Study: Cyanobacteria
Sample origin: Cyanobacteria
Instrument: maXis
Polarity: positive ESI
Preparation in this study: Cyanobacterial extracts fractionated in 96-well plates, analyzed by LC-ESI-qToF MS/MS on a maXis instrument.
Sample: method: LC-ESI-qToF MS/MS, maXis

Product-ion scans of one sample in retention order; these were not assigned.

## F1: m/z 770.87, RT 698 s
158.96=25,200.23=9,204.99=7,226.95=100,227.96=9,235.13=8,263.12=7,362.93=40,363.93=9,430.91=39,498.90=55,499.90=16,500.90=10,566.89=44,634.88=28,702.61=7,702.86=18,703.51=10,742.48=7,767.49=7,770.85=10,771.18=7

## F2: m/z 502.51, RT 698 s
90.98=9,159.97=9,184.90=7,186.88=8,214.86=11,226.95=31,227.96=17,228.95=11,252.87=8,296.97=7,299.11=8,320.86=24,321.18=9,363.93=12,371.15=11,388.86=8,437.24=9,460.45=9,474.94=8,500.51=11,502.37=11,502.49=100

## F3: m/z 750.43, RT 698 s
135.00=11,226.95=27,242.92=13,270.98=12,362.92=11,395.33=11,421.31=12,522.59=11,654.31=15,685.44=19,693.35=12,709.37=100,710.09=11,710.38=84,711.38=68,712.38=48,713.38=12,746.84=25,747.83=21,748.49=11,750.53=20,750.62=11

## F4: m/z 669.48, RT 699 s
143.19=10,144.66=10,158.96=13,226.95=100,231.20=10,239.04=11,255.54=9,271.90=11,294.94=12,360.28=11,362.93=29,430.91=52,498.90=26,524.01=10,566.88=11,567.90=10,634.87=26,647.16=10,666.72=14,666.99=10,669.47=85,669.63=11

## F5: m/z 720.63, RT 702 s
90.98=8,158.96=25,185.11=9,214.16=9,226.95=24,236.98=8,362.93=14,378.90=11,430.91=23,447.90=13,498.89=10,515.89=8,546.66=9,583.88=9,584.88=8,681.70=8,702.85=10,718.58=11,718.81=11,720.50=13,720.61=100,720.82=8

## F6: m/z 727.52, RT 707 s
226.95=9,243.94=7,272.19=8,272.70=7,386.85=7,386.91=7,388.84=7,430.91=10,498.88=9,566.89=7,662.45=11,685.44=26,685.71=7,686.44=18,687.44=7,687.48=7,707.30=7,718.33=7,723.97=7,725.04=10,725.53=7,727.51=100

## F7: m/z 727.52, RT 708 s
117.09=7,121.82=6,176.03=6,226.95=18,235.07=6,320.88=6,352.55=7,362.93=7,371.17=8,388.90=6,430.92=7,446.81=7,502.43=6,599.15=6,685.44=24,685.54=6,686.44=17,724.58=9,724.84=6,726.02=6,727.51=100,727.68=7

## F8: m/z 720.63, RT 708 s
54.46=10,158.97=10,216.27=9,226.95=36,242.92=9,379.91=16,399.66=13,420.88=10,430.92=15,446.89=12,447.92=10,515.90=9,587.10=10,608.88=14,636.89=9,685.44=12,685.48=13,699.42=10,717.12=11,718.61=53,718.81=13,720.61=100

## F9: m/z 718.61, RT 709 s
158.96=16,214.15=7,215.65=7,226.95=30,227.95=7,242.92=8,243.17=12,243.68=8,263.12=7,362.65=7,362.92=10,430.91=14,438.99=7,447.91=11,448.89=8,498.90=18,566.88=11,715.42=10,716.58=17,716.65=14,716.80=7,718.60=100

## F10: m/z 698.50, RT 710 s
92.92=5,135.12=7,140.54=6,158.97=22,226.95=100,282.28=10,300.29=9,326.27=5,362.93=23,363.94=9,430.91=32,493.14=6,498.90=6,545.40=6,566.89=32,614.98=6,634.88=12,695.48=8,696.49=6,696.64=8,698.48=12,698.62=6

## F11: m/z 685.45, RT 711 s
226.95=9,265.96=2,344.92=2,352.91=2,362.93=2,391.22=2,403.08=2,430.92=2,447.91=2,523.59=2,545.57=2,566.88=2,643.07=2,650.06=2,650.91=2,651.88=2,664.45=2,682.45=2,683.54=2,685.22=2,685.44=100,685.60=3

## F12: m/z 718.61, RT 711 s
122.92=3,151.05=4,157.10=4,158.97=5,226.95=16,243.94=3,300.68=3,302.94=3,336.98=3,362.93=6,370.26=4,383.10=3,430.91=4,447.91=5,498.92=4,556.79=4,566.88=3,604.86=4,715.65=3,716.59=4,718.59=100,718.81=4

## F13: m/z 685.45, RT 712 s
226.95=1,378.90=1,685.35=1,685.44=100

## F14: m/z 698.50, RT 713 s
147.11=10,169.12=9,226.95=100,265.01=9,293.96=8,294.94=9,311.30=14,351.33=17,362.92=33,397.41=10,398.84=8,430.91=45,465.89=9,498.90=24,566.88=33,634.87=18,659.29=8,660.59=8,678.60=10,679.60=13,696.61=19,698.48=18

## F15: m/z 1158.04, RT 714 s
158.96=12,226.95=20,253.10=6,339.07=5,362.93=20,378.98=6,379.90=6,406.96=6,430.91=10,479.84=6,494.56=100,495.57=37,496.57=11,498.90=11,500.52=6,556.85=7,608.88=7,685.43=16,686.43=6,884.88=6,956.55=7,992.80=6

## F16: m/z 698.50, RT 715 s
46.06=8,158.96=25,226.80=9,226.95=100,227.95=11,291.92=7,294.93=11,362.93=13,364.93=10,390.96=10,430.91=48,498.89=14,499.90=7,565.26=9,566.89=33,634.87=12,664.44=8,666.03=9,678.60=7,695.49=9,696.60=8,698.49=48

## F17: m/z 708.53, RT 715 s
226.95=3,371.16=5,383.14=5,384.14=3,439.20=23,440.20=10,495.26=91,496.27=31,497.27=3,528.73=3,551.33=52,552.33=27,553.33=5,607.39=22,608.39=9,609.39=3,663.45=82,664.45=38,665.45=4,705.50=3,708.51=100,708.61=4

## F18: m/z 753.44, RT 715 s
158.97=6,226.95=6,227.96=3,294.93=4,340.28=7,362.93=8,448.88=4,621.75=5,652.70=4,683.05=4,685.43=100,685.57=4,686.44=32,687.44=15,709.37=12,710.38=8,711.38=10,712.37=9,751.51=6,751.63=5,753.41=12,753.55=4

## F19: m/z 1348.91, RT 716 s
226.95=10,362.92=5,430.91=4,475.02=3,498.90=4,566.88=4,567.72=4,684.56=3,685.43=100,686.43=48,686.54=4,687.24=3,687.44=16,688.43=5,702.86=4,770.85=5,787.85=4,802.86=4,1178.77=4,1229.82=4,1318.77=3,1348.87=20

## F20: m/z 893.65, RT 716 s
135.94=10,158.96=25,226.95=52,227.15=10,228.15=11,230.27=9,235.13=37,236.15=9,289.90=9,301.21=9,352.90=11,362.93=15,371.22=12,371.40=9,430.91=12,461.36=11,566.89=15,580.88=9,608.89=10,663.34=10,685.42=20,893.63=100

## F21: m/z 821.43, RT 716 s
132.99=8,152.07=7,157.08=15,161.11=8,162.13=12,163.11=8,203.45=8,226.95=17,326.30=8,336.92=7,338.94=8,378.89=8,491.32=9,493.33=7,498.90=9,509.33=8,624.81=10,685.43=100,686.44=45,687.44=19,688.44=8,819.02=7

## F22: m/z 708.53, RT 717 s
226.95=3,327.08=4,362.93=3,383.14=7,384.14=3,439.20=33,440.21=7,495.27=97,496.27=33,497.27=10,551.33=47,552.33=20,553.34=6,607.39=23,608.40=13,609.40=3,663.45=64,663.56=3,664.45=26,665.46=3,666.47=3,708.51=100

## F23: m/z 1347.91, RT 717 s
226.95=8,242.92=4,292.97=3,362.93=6,430.92=3,556.81=3,566.88=5,602.77=3,634.89=4,685.44=100,686.44=67,687.44=16,688.45=6,689.46=5,718.60=4,874.78=4,974.85=3,991.01=3,1264.65=4,1318.38=3,1344.20=4,1347.89=15

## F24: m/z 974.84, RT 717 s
158.96=10,226.95=100,228.95=10,308.15=9,309.13=14,310.14=16,314.26=7,362.93=22,430.91=27,495.57=9,498.90=10,537.21=6,566.89=17,606.47=7,685.43=21,702.86=23,703.87=12,704.87=6,770.86=8,771.88=7,838.85=31,906.82=10

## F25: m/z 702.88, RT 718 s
158.96=17,160.97=8,226.95=100,227.95=10,262.66=8,294.94=12,345.16=7,362.93=22,430.91=71,431.93=12,439.20=12,495.26=17,498.90=20,499.90=9,551.32=11,566.89=17,607.39=11,663.45=20,699.00=11,699.49=8,699.55=9,700.51=9

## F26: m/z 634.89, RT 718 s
115.28=6,119.53=6,123.94=7,158.96=50,159.96=12,167.00=6,226.95=100,250.26=7,294.94=19,311.29=6,340.35=7,349.29=7,362.93=77,363.93=7,430.92=55,431.92=16,431.96=6,471.35=8,498.90=14,566.88=8,599.37=6,631.16=8

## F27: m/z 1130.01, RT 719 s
150.42=8,158.97=19,226.95=32,233.07=9,362.92=12,375.61=8,430.91=19,447.91=10,466.53=100,467.53=41,468.54=9,471.29=7,592.85=7,634.88=11,770.85=9,787.86=7,790.40=9,839.83=8,991.78=8,1059.77=8,1059.81=8,1129.98=9

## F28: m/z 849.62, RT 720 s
158.96=7,174.94=7,187.13=8,188.14=8,189.14=14,226.95=34,242.93=14,291.16=9,294.94=7,430.91=10,481.80=7,485.31=7,574.84=6,583.89=7,618.84=7,647.58=9,692.55=6,697.37=8,717.83=7,811.60=6,845.72=10,849.61=100

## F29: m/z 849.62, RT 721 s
57.15=11,144.54=8,158.96=24,189.13=8,216.94=12,226.95=43,270.98=8,362.93=8,430.90=13,435.21=10,518.36=9,524.83=9,589.46=10,642.76=9,648.85=8,711.54=9,751.81=9,783.72=9,791.51=10,835.93=8,846.68=9,849.61=100

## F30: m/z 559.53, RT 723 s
158.97=11,191.11=7,226.95=11,237.15=7,276.16=8,284.96=6,320.86=6,363.94=7,368.78=6,374.38=6,407.87=8,425.12=6,432.91=6,453.02=6,478.79=9,488.50=7,524.36=6,556.35=7,556.56=9,557.44=7,559.38=18,559.51=100
